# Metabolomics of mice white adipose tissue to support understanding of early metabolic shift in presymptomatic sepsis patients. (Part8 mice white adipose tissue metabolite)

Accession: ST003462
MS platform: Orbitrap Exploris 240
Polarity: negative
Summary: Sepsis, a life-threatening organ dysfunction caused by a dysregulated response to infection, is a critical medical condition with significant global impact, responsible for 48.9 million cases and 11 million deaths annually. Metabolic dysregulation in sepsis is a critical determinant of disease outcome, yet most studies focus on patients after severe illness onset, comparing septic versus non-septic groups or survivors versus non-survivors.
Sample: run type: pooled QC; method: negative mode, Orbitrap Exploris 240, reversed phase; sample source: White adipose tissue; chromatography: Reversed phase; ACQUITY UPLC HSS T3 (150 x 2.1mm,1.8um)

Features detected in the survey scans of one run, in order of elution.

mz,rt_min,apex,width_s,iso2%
334.824,0.03,1.5e5,8,-
328.790,0.03,7.9e4,4,-
347.832,0.05,1.2e5,8,-
349.829,0.05,9.0e4,7,-
252.916,0.05,7.2e4,60,-
131.952,0.05,6.1e4,9,-
159.897,0.05,3.8e4,15,-
334.880,0.06,5.1e4,23,-
143.935,0.08,1.4e5,63,-
169.925,0.08,1.2e5,10,-
219.952,0.08,7.1e4,11,-
133.907,0.09,9.7e4,10,-
511.793,0.10,1.8e5,13,-
465.787,0.10,1.4e5,57,-
554.719,0.10,7.6e4,12,-
148.919,0.10,6.4e4,64,-
340.855,0.10,3.7e4,10,-
656.715,0.11,1.9e5,11,-
308.864,0.11,1.5e5,11,-
337.861,0.11,6.2e4,8,-
298.835,0.11,6.1e4,8,-
348.859,0.12,2.1e5,58,-
232.931,0.12,6.8e4,59,-
100.904,0.12,5.1e4,13,-
556.720,0.12,5.1e4,8,-
102.934,0.13,9.6e4,62,-
182.897,0.15,1.2e5,18,-
100.905,0.15,1.1e5,14,-
482.790,0.15,8.3e4,12,-
121.913,0.15,6.2e4,15,-
408.789,0.15,6.0e4,7,-
307.856,0.16,1.9e5,58,-
144.943,0.16,1.3e5,16,-
161.885,0.16,5.4e4,13,-
262.858,0.16,4.5e4,14,-
447.815,0.16,3.4e4,16,-
420.790,0.16,3.3e4,27,-
330.887,0.17,6.2e4,15,-
184.957,0.17,6.0e4,18,-
484.789,0.18,4.4e4,16,-
305.860,0.18,3.7e4,12,-
198.803,0.18,3.4e4,13,-
476.819,0.18,3.2e4,14,-
562.728,0.18,3.2e4,29,-
133.907,0.20,9.9e4,8,-
230.766,0.22,1.4e5,11,-
168.946,0.22,3.6e4,41,-
234.761,0.23,1.7e5,11,-
159.869,0.23,1.3e5,24,-
138.860,0.23,9.3e4,26,-
178.880,0.23,6.9e4,24,-
255.770,0.23,5.1e4,14,-
172.938,0.23,4.9e4,30,-
253.773,0.23,3.5e4,15,-
257.768,0.23,3.3e4,13,-
492.794,0.23,3.2e4,19,-
236.759,0.27,6.1e4,14,-
461.795,0.28,1.3e5,50,-
196.941,0.28,1.2e5,43,-
416.797,0.28,7.2e4,44,-
180.879,0.28,3.3e4,12,-
200.933,0.30,7.9e4,44,-
133.907,0.32,1.0e5,8,-
142.947,0.34,4.9e4,40,-
270.866,0.35,3.9e4,36,-
154.947,0.36,1.4e5,54,-
123.902,0.37,1.5e5,24,-
199.936,0.37,6.6e4,45,-
418.796,0.41,3.3e4,51,-
197.940,0.42,1.1e5,46,-
169.945,0.44,3.9e4,28,-
387.794,0.44,3.3e4,36,-
346.865,0.46,5.5e4,54,-
133.907,0.47,1.2e5,11,-
173.926,0.53,1.3e5,6,-
315.864,0.53,1.1e5,45,-
143.884,0.53,1.1e5,43,-
85.947,0.53,9.5e4,3,-
119.907,0.53,8.5e4,4,-
145.881,0.53,7.1e4,42,-
169.907,0.53,7.0e4,50,-
195.907,0.53,4.3e4,42,-
99.926,0.53,3.3e4,5,-
181.907,0.53,3.2e4,33,-
161.926,0.56,4.3e4,61,-
179.936,0.58,1.8e5,60,-
463.794,0.58,1.2e5,46,-
155.910,0.58,6.6e4,54,-
151.897,0.58,4.0e4,54,-
117.936,0.59,4.3e4,61,-
257.819,0.60,4.6e4,44,-
189.871,0.61,1.6e5,44,-
218.868,0.61,3.6e4,10,-
255.822,0.62,5.1e4,43,-
462.797,0.64,3.5e4,46,-
459.799,0.64,3.2e4,43,-
320.864,0.65,3.5e4,29,-
100.905,0.68,3.4e4,6,-
123.902,0.70,1.7e5,25,-
148.879,0.70,8.5e4,44,-
165.844,0.70,6.9e4,46,-
210.879,0.70,5.0e4,27,-
219.863,0.73,1.9e5,44,-
161.850,0.73,1.9e5,42,-
133.907,0.73,1.1e5,12,-
275.919,0.73,6.8e4,28,-
125.899,0.73,5.4e4,61,-
171.879,0.73,4.9e4,45,-
236.930,0.79,1.1e5,63,-
103.920,0.79,5.3e4,61,-
123.878,0.81,9.1e4,45,-
163.847,0.82,1.9e5,43,-
209.834,0.82,1.7e5,42,-
129.867,0.82,1.5e5,48,-
238.875,0.82,1.1e5,43,-
293.885,0.82,7.2e4,27,-
197.808,0.82,7.0e4,41,-
216.871,0.82,4.1e4,30,-
240.872,0.82,3.8e4,37,-
199.805,0.82,3.8e4,32,-
283.856,0.82,3.8e4,19,-
218.868,0.82,3.2e4,10,-
455.786,0.83,3.6e4,47,-
123.902,0.86,1.4e5,13,-
223.902,0.86,1.3e5,54,-
213.873,0.86,1.1e5,45,-
91.912,0.86,9.3e4,63,-
85.947,0.86,8.5e4,3,-
352.853,0.86,7.9e4,42,-
265.890,0.86,7.8e4,27,-
242.888,0.86,7.1e4,33,-
119.908,0.86,6.9e4,4,-
303.913,0.86,6.7e4,25,-
228.846,0.86,6.5e4,35,-
122.894,0.86,5.9e4,49,-
500.785,0.86,4.9e4,35,-
157.863,0.86,4.9e4,47,-
126.874,0.86,4.5e4,30,-
141.912,0.86,4.5e4,47,-
101.934,0.86,4.1e4,4,-
159.894,0.87,3.7e4,33,-
133.907,0.89,1.2e5,14,-
153.913,0.90,1.8e5,53,-
233.931,0.90,1.4e5,62,-
136.910,0.92,2.1e5,12,-
197.890,0.92,7.0e4,7,-
498.785,0.92,5.8e4,56,-
92.920,0.92,5.2e4,11,-
193.877,0.92,5.1e4,7,-
163.929,0.92,4.7e4,6,-
258.916,0.92,4.1e4,5,-
455.759,0.92,3.6e4,35,-
554.720,0.92,3.5e4,5,-
342.871,0.92,3.4e4,12,-
199.887,0.92,3.2e4,6,-
344.866,0.93,2.0e5,8,-
170.871,0.93,1.8e5,13,-
128.878,0.93,1.4e5,7,-
334.838,0.93,1.2e5,6,35
172.868,0.93,1.2e5,13,-
187.861,0.93,8.6e4,6,-
138.907,0.93,7.2e4,10,-
189.858,0.93,6.0e4,6,-
210.885,0.93,5.9e4,7,-
215.926,0.93,5.0e4,7,-
343.870,0.93,3.2e4,5,-
153.900,0.94,6.6e4,6,-
265.851,0.94,4.9e4,48,-
207.919,0.94,4.9e4,6,-
126.881,0.95,1.9e5,10,-
453.786,0.95,7.3e4,58,-
183.848,0.95,6.2e4,6,-
349.868,0.95,6.1e4,28,-
149.887,0.95,3.8e4,10,-
219.845,0.96,1.8e5,50,-
164.836,0.96,7.7e4,6,-
195.811,0.96,6.6e4,33,-
248.887,0.96,5.0e4,8,-
339.838,0.96,4.7e4,6,-
316.801,0.96,4.1e4,5,-
185.845,0.96,3.5e4,10,-
141.868,0.97,4.1e4,10,-
238.858,0.97,3.7e4,6,-
221.842,0.98,1.2e5,52,-
246.965,0.98,5.4e4,10,-
230.843,0.98,3.7e4,4,-
210.950,0.99,5.7e4,8,-
220.909,1.01,6.0e4,43,-
178.949,1.02,2.0e5,4,-
402.917,1.02,1.6e5,2,30
302.874,1.02,1.6e5,4,-
548.852,1.02,1.4e5,2,-
294.880,1.02,1.4e5,4,44
564.828,1.02,1.3e5,3,-
450.844,1.02,1.2e5,4,-
306.869,1.02,9.4e4,4,-
306.907,1.02,6.7e4,4,-
365.884,1.02,6.1e4,4,-
317.886,1.02,5.6e4,4,-
312.903,1.02,5.5e4,3,-
